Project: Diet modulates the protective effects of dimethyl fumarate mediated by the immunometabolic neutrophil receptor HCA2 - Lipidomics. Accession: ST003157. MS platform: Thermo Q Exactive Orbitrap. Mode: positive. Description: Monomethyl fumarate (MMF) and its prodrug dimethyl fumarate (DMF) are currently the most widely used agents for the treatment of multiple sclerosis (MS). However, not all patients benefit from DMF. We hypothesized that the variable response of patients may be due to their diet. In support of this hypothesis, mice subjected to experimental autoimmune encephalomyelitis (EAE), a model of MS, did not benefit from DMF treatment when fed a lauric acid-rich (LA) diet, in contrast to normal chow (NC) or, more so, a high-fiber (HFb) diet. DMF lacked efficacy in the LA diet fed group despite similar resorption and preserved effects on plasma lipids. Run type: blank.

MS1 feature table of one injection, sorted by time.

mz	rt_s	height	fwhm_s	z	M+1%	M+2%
743.707	2078	1.8e4	10	-	-	-
859.817	2079	2.7e4	43	-	-	-
545.869	2079	2.6e4	30	-	-	-
858.839	2079	2.5e4	39	-	-	-
1220.824	2079	2.4e4	71	-	-	-
983.818	2079	2.3e4	8	-	-	-
760.221	2079	2.1e4	43	-	-	-
709.825	2079	2.1e4	17	-	-	-
746.766	2080	2.9e4	575	-	-	-
1115.778	2080	2.6e4	9	-	-	-
1142.804	2080	2.4e4	14	-	-	-
1396.751	2080	2.4e4	14	-	-	-
881.833	2080	2.3e4	16	-	-	-
607.610	2080	2.3e4	60	-	-	-
1139.820	2080	2.0e4	26	-	-	-
628.375	2080	1.9e4	21	-	-	-
833.870	2080	1.7e4	9	-	-	-
1061.800	2080	1.7e4	8	-	-	-
818.785	2081	3.2e4	867	-	-	-
1036.760	2081	3.1e4	28	-	-	-
877.807	2081	2.9e4	123	-	-	-
526.431	2081	2.5e4	85	-	-	-
970.765	2081	2.4e4	16	-	-	-
919.815	2081	2.2e4	48	-	-	-
990.828	2081	2.1e4	16	-	-	-
535.527	2083	3.6e4	595	-	-	-
611.185	2083	2.5e4	200	-	-	-
744.851	2083	2.2e4	25	-	-	-
1038.755	2084	2.3e4	20	-	-	-
1118.765	2084	1.9e4	12	-	-	-
1130.788	2084	1.8e4	13	-	-	-
779.851	2084	1.8e4	20	-	-	-
860.899	2085	2.4e4	15	-	-	-
694.716	2085	2.1e4	40	-	-	-
507.926	2087	3.7e4	44	-	-	-
513.843	2087	2.9e4	32	-	-	-
496.908	2087	2.4e4	20	-	-	-
845.805	2087	2.4e4	34	-	-	-
494.851	2087	2.3e4	33	-	-	-
651.667	2087	2.2e4	38	-	-	-
1222.992	2087	2.0e4	20	-	-	-
897.070	2088	2.3e4	47	-	-	-
888.930	2088	2.3e4	11	-	-	-
591.589	2088	2.2e4	41	-	-	-
802.825	2088	2.2e4	12	-	-	-
808.739	2088	2.1e4	21	-	-	-
900.786	2089	2.9e4	21	-	-	-
692.918	2089	2.6e4	120	-	-	-
1034.770	2089	2.5e4	16	-	-	-
1314.751	2089	2.3e4	26	-	-	-
682.806	2089	2.0e4	16	-	-	-
694.622	2089	1.7e4	13	-	-	-
433.365	2091	3.0e4	120	-	-	-
1210.793	2091	2.3e4	14	-	-	-
1043.802	2091	2.1e4	17	-	-	-
1125.806	2092	2.8e4	51	-	-	-
1019.030	2092	2.7e4	40	-	-	-
632.652	2092	2.7e4	145	-	-	-
811.853	2092	2.3e4	18	-	-	-
424.363	2092	2.2e4	52	-	-	-
679.898	2092	1.8e4	19	-	-	-
722.863	2092	1.8e4	7	-	-	-
886.850	2094	2.4e4	26	-	-	-
1342.782	2094	2.3e4	59	-	-	-
1084.789	2094	2.1e4	8	-	-	-
434.472	2095	3.8e4	406	-	-	-
431.917	2095	2.3e4	48	-	-	-
508.867	2095	2.0e4	28	-	-	-
600.468	2095	1.8e4	8	-	-	-
579.478	2095	1.6e4	11	-	-	-
479.483	2096	3.8e4	271	-	-	-
571.822	2096	2.2e4	24	-	-	-
424.451	2096	2.1e4	16	-	-	-
984.781	2096	2.1e4	12	-	-	-
643.529	2096	2.0e4	20	-	-	-
604.554	2096	1.9e4	17	-	-	-
693.620	2098	4.1e4	792	-	-	-
624.932	2098	2.6e4	786	-	-	-
523.864	2098	1.9e4	8	-	-	-
760.906	2099	2.7e4	30	-	-	-
1098.808	2099	2.6e4	21	-	-	-
832.797	2099	2.2e4	29	-	-	-
827.710	2099	1.9e4	16	-	-	-
983.817	2100	2.1e4	13	-	-	-
660.617	2100	1.9e4	16	-	-	-
898.841	2100	1.8e4	8	-	-	-
867.875	2102	3.2e4	189	-	-	-
747.886	2102	2.4e4	18	-	-	-
340.157	2102	2.1e4	20	-	-	-
666.591	2102	2.1e4	44	-	-	-
462.503	2102	2.0e4	7	-	-	-
394.347	2103	2.2e4	67	-	-	-
693.108	2103	2.1e4	62	-	-	-
1131.767	2103	1.9e4	16	-	-	-
907.832	2104	2.6e4	41	-	-	-
1003.848	2104	2.4e4	14	-	-	-
357.147	2104	2.2e4	36	-	-	-
829.082	2104	2.1e4	9	-	-	-
1101.031	2105	2.2e4	9	-	-	-
1236.736	2105	1.9e4	20	-	-	-
